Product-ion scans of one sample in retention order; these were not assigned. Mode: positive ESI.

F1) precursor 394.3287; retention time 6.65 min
132.077 3
141.110 2
184.073 4
209.822 2
355.959 2
394.329 100

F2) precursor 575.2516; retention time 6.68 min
104.107 8
137.068 6
155.155 6
258.803 6
367.194 50
381.210 37
393.208 12
409.205 100
410.209 7
476.035 8

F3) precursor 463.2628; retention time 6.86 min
86.096 2
104.992 100
116.992 8
135.003 7
172.952 3
184.073 24
343.223 3

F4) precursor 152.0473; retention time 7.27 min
58.066 8
59.073 20
78.999 6
87.004 24
88.004 100
88.023 19
89.002 14
97.010 76
98.007 13
100.014 17
109.019 6
111.020 21
113.964 9
115.964 25
128.019 10
133.975 15
138.980 12
152.047 62

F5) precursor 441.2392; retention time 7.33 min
86.097 11
90.977 18
158.964 3
165.014 2
166.931 2
168.882 2
176.993 33
190.162 2
220.937 3
320.198 3
338.211 8
339.222 12
340.322 4
367.198 3
430.204 2
441.239 100

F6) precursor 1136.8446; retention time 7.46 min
62.092 5
70.934 5
86.097 49
103.966 5
146.982 100
173.899 6
207.060 6
220.984 6
599.505 8
723.484 10
782.563 10
1089.691 7

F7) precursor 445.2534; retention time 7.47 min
90.977 31
377.266 100
378.270 13

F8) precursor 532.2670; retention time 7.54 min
72.901 2
90.976 4
94.965 2
105.070 100
106.073 4
113.060 4
119.049 12
154.936 3
157.075 3
202.107 17
203.110 5
383.248 3
411.244 3
445.235 3
463.223 4

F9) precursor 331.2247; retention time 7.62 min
149.060 100
221.777 6
331.223 50

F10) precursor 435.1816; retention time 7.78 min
64.983 4
83.973 4
86.096 11
101.977 5
125.000 5
143.023 5
155.011 5
164.854 5
184.073 30
261.178 5
367.194 47
435.182 100

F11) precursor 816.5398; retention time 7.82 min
60.081 2
86.096 16
125.000 4
146.982 10
184.073 100
185.077 9
186.078 3

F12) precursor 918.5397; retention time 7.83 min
67.055 3
69.070 3
71.086 3
83.085 3
86.097 44
95.085 5
121.101 3
146.982 100
240.841 3
368.970 3
451.071 3
515.315 3
577.520 4
599.503 11
658.655 3
723.492 5
782.564 4
783.575 3

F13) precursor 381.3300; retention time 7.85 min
53.016 2
69.070 2
111.025 2
129.048 18
145.043 15
184.073 4
243.823 2
264.269 4
363.322 3
381.330 100

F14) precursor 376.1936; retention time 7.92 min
67.055 2
69.070 2
81.070 5
102.091 11
123.117 3
244.151 4
283.114 2
331.134 6
333.151 17
334.169 8
335.167 100
336.169 10
339.222 5
353.179 2

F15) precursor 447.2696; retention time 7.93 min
90.977 76
327.226 3
373.210 7
374.215 44
375.219 11
376.224 3
379.282 100
380.286 12

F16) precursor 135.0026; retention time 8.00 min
64.068 4
64.928 5
71.029 30
78.056 5
79.967 4
90.001 17
91.001 100
99.006 20
100.006 85
104.889 4
107.050 4
109.011 8
121.957 26

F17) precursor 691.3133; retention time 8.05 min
86.096 9
125.000 2
181.027 3
184.073 100
185.077 17
312.152 2
492.930 2
691.314 54

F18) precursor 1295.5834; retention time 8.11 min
83.906 3
86.097 16
146.982 24
434.081 4
475.038 4
654.153 4
659.288 100
660.292 23
922.835 4
1088.082 5

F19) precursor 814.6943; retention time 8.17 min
60.081 2
86.097 13
125.000 5
146.982 2
184.073 100
185.077 12
186.078 3

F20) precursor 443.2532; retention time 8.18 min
55.930 2
78.914 3
80.008 2
82.892 2
86.096 4
90.977 28
158.963 4
176.993 23
184.074 4
443.254 100

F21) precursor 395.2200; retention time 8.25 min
116.972 25
116.984 18
131.000 18
145.016 21
158.995 21
173.011 50
174.990 65
177.006 43
185.011 15
187.027 19
189.006 73
191.022 19
199.026 16
203.021 23
313.167 30
331.178 100
349.189 52
367.200 18

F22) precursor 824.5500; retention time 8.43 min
86.097 31
125.000 6
146.982 18
162.956 14
184.073 100
185.077 5

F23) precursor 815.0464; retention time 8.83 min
60.081 3
86.096 17
125.000 5
146.982 11
184.073 100
185.077 12
186.078 4

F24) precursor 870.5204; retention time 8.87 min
52.953 3
63.019 4
81.070 4
86.097 52
95.086 4
100.051 5
102.086 3
139.116 4
146.982 100
184.074 40
246.149 4
277.170 4
296.027 5
619.470 21
802.533 7

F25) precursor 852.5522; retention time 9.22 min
86.097 16
125.000 5
146.982 10
184.073 100

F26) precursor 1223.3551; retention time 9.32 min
57.070 2
60.081 2
71.073 2
81.070 3
86.096 45
95.086 3
125.000 6
146.982 53
184.073 100
185.077 6
645.489 2
